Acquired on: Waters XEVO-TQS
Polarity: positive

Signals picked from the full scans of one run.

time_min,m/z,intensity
8.41,832.518,1.3e8
8.41,832.454,1.3e8
8.41,832.390,1.3e8
8.41,832.326,1.3e8
8.41,832.262,1.3e8
8.41,832.198,1.3e8
8.41,788.409,1.3e8
8.41,788.537,1.3e8
8.41,788.473,1.3e8
8.41,788.281,1.3e8
8.41,788.345,1.3e8
8.41,788.601,1.3e8
8.41,788.153,1.2e8
8.41,788.665,1.1e8
8.41,788.089,1.0e8
8.41,788.729,9.8e7
8.41,788.025,9.7e7
8.45,700.319,1.3e8
8.45,700.255,1.3e8
8.45,700.191,1.3e8
8.45,700.704,1.3e8
8.45,700.640,1.3e8
8.45,700.576,1.3e8
8.45,700.512,1.3e8
8.45,700.448,1.3e8
8.45,700.384,1.3e8
8.45,144.568,1.3e8
8.45,656.402,1.3e8
8.45,656.338,1.3e8
8.45,656.018,1.3e8
8.45,656.082,1.3e8
8.45,656.146,1.3e8
8.45,656.210,1.3e8
8.45,656.274,1.3e8
8.45,657.106,1.3e8
8.45,700.127,1.3e8
8.45,657.170,1.3e8
8.45,700.063,1.3e8
8.45,744.429,1.3e8
8.45,700.768,1.3e8
8.45,655.954,1.3e8
8.45,744.493,1.3e8
8.45,744.300,1.3e8
8.45,744.364,1.3e8
8.45,744.557,1.3e8
8.45,657.234,1.3e8
8.45,744.621,1.3e8
8.45,657.298,1.3e8
8.45,699.999,1.3e8
8.45,744.108,1.3e8
8.45,744.685,1.3e8
8.45,744.236,1.3e8
8.45,744.172,1.2e8
8.45,700.832,1.2e8
8.45,700.960,1.2e8
8.45,657.362,1.2e8
8.45,744.749,1.2e8
8.45,701.024,1.2e8
8.45,744.044,1.2e8
8.45,655.890,1.2e8
8.45,657.426,1.1e8
8.45,788.217,1.1e8
8.45,744.813,1.1e8
8.45,744.941,1.1e8
8.45,657.554,1.1e8
8.45,657.490,1.0e8
8.45,699.935,1.0e8
8.45,744.877,1.0e8
8.45,743.980,9.7e7
8.45,657.618,9.4e7
8.45,745.005,9.2e7
8.45,745.133,9.0e7
8.45,745.069,8.8e7
8.45,745.197,8.7e7
8.45,745.261,8.6e7
8.48,656.466,1.3e8
8.48,656.530,1.3e8
8.48,656.722,1.3e8
8.48,656.786,1.3e8
8.48,656.978,1.3e8
8.48,657.042,1.3e8
8.48,360.358,1.3e8
8.48,359.782,1.3e8
8.48,612.292,8.7e7
8.48,612.420,8.7e7
8.48,612.356,8.6e7
8.51,145.272,1.3e8
8.51,358.374,1.3e8
8.51,361.575,1.3e8
8.51,359.974,1.3e8
8.58,663.380,1.2e8
8.58,663.316,1.1e8
8.58,663.188,1.1e8
8.58,663.124,1.1e8
8.58,663.508,1.1e8
8.58,663.060,1.0e8
8.58,663.252,1.0e8
8.58,663.444,1.0e8
8.58,663.572,9.3e7
8.58,663.636,9.0e7
8.58,662.932,8.7e7
8.58,662.996,8.6e7
8.62,535.851,1.3e8
8.62,535.979,1.3e8
8.62,536.043,1.3e8
8.62,536.107,1.3e8
8.62,536.171,1.3e8
8.62,535.787,1.3e8
8.62,535.723,1.2e8
8.62,535.659,1.2e8
8.62,535.594,9.0e7
8.65,360.358,1.3e8
8.68,359.654,1.3e8
8.75,144.632,1.3e8
8.75,659.091,1.1e8
8.75,659.155,1.1e8
8.75,658.963,1.0e8
8.75,659.219,1.0e8
8.75,659.027,9.5e7
8.75,658.899,8.6e7
8.85,816.449,1.3e8
8.85,816.385,1.3e8
8.85,816.321,1.3e8
8.85,816.257,1.3e8
8.85,816.193,1.3e8
8.85,816.129,1.3e8
8.85,816.513,1.3e8
8.85,816.577,1.3e8
8.85,816.769,1.3e8
8.85,816.705,1.3e8
8.85,816.641,1.3e8
8.89,144.760,1.3e8
8.89,596.223,1.2e8
8.89,596.287,1.2e8
8.89,596.159,1.2e8
8.89,596.095,1.1e8
8.89,552.240,1.1e8
8.89,552.176,1.1e8
8.89,596.031,1.0e8
8.89,552.048,9.3e7
8.89,552.112,9.0e7
8.96,537.451,1.0e8
8.96,537.259,9.3e7
8.96,537.323,9.2e7
8.99,144.888,1.3e8
8.99,663.444,1.3e8
8.99,663.380,1.3e8
8.99,663.252,1.3e8
8.99,663.188,1.3e8
8.99,663.316,1.3e8
9.02,664.789,1.3e8
9.02,664.725,1.3e8
9.02,664.661,1.3e8
9.02,664.597,1.3e8
9.02,664.533,1.3e8
9.02,664.469,1.3e8
9.02,664.405,1.3e8
9.02,664.341,1.3e8
9.02,664.276,1.3e8
9.02,664.212,1.3e8
9.02,664.149,1.3e8
9.02,664.084,1.3e8
9.02,664.020,1.3e8
9.02,663.956,1.3e8
9.02,663.892,1.3e8
9.02,663.828,1.3e8
9.02,144.824,1.3e8
9.02,662.804,1.3e8
9.02,662.868,1.3e8
9.02,663.764,1.3e8
9.02,662.932,1.3e8
9.02,664.853,1.3e8
9.02,664.917,1.3e8
9.02,664.981,1.2e8
9.02,665.045,1.1e8
9.02,662.740,1.1e8
9.02,665.109,1.0e8
9.02,665.173,9.7e7
9.13,361.447,1.3e8
9.16,359.526,1.3e8
9.19,144.952,1.3e8
9.23,145.080,1.3e8
9.23,145.016,1.3e8
9.23,144.888,1.3e8
9.26,144.824,1.3e8
9.33,145.272,1.3e8
9.33,145.208,1.3e8
9.33,145.144,1.3e8
9.33,144.568,1.3e8
9.33,144.632,1.3e8
9.33,144.696,1.3e8
9.33,144.760,1.3e8
9.36,146.873,1.3e8
9.36,146.809,1.3e8
9.36,146.745,1.3e8
9.36,146.681,1.3e8
9.36,146.553,1.3e8
9.36,145.336,1.3e8
9.36,144.504,1.3e8
9.36,147.194,1.3e8
9.36,147.130,1.3e8
9.36,147.065,1.3e8
9.36,147.001,1.3e8
9.36,146.937,1.3e8
9.36,183.054,1.3e8
9.36,182.926,1.3e8
9.36,183.118,1.3e8
9.36,182.862,1.3e8
9.36,182.798,1.3e8
9.36,182.990,1.3e8
9.36,182.734,1.3e8
9.36,183.182,1.3e8
9.36,183.246,1.3e8
9.36,182.670,1.3e8
9.36,182.606,1.2e8
9.36,147.322,1.2e8
9.36,146.489,1.2e8
9.36,182.542,1.1e8
9.36,183.311,1.0e8
9.36,147.386,8.8e7
